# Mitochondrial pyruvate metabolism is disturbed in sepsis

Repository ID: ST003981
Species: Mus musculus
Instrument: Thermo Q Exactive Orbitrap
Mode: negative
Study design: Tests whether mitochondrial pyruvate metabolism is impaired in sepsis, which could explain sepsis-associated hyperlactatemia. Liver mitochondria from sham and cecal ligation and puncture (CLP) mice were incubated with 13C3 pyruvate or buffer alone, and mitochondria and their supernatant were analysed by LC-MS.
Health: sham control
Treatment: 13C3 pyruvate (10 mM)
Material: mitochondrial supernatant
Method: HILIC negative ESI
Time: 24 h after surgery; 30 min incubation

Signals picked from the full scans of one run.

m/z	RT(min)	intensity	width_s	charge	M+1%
481.328	27.09	3.5e5	13	-	-
295.201	27.10	3.9e6	23	1	17
212.202	27.10	6.1e5	13	-	-
246.190	27.10	3.7e5	11	-	-
370.241	27.10	3.7e5	22	-	-
375.240	27.10	3.1e5	7	-	-
395.290	27.11	2.4e6	52	-	-
405.274	27.11	5.1e5	20	-	-
662.474	27.11	4.0e5	7	-	-
427.353	27.11	3.5e5	15	-	-
423.249	27.11	3.0e5	14	-	-
238.140	27.12	4.0e5	10	-	-
124.040	27.12	3.7e5	34	-	-
349.247	27.13	5.6e6	22	1	22
339.263	27.13	1.0e6	18	-	-
400.288	27.13	4.6e5	18	-	-
327.191	27.14	9.8e5	14	-	-
279.178	27.14	6.0e5	12	-	-
326.313	27.14	4.3e5	8	-	-
293.222	27.15	9.4e5	20	-	-
366.299	27.15	6.4e5	15	-	-
481.347	27.15	4.6e5	19	-	-
666.615	27.17	1.2e6	10	-	-
168.103	27.17	7.7e5	63	-	-
281.186	27.17	4.2e5	19	-	-
258.170	27.17	3.7e5	16	-	-
490.312	27.17	3.4e5	7	-	-
334.237	27.18	4.9e6	13	-	-
422.293	27.18	9.6e5	15	-	-
181.123	27.18	6.0e5	97	-	-
252.155	27.18	5.4e5	14	-	-
607.505	27.18	5.1e5	14	-	-
376.280	27.18	3.9e5	14	-	-
408.308	27.19	2.6e6	13	1	25
653.620	27.19	8.5e5	11	-	-
667.618	27.20	5.4e5	13	-	-
395.326	27.20	4.0e5	26	-	-
386.326	27.20	3.8e5	10	-	-
328.311	27.21	1.8e6	14	-	-
330.182	27.21	9.0e5	16	-	-
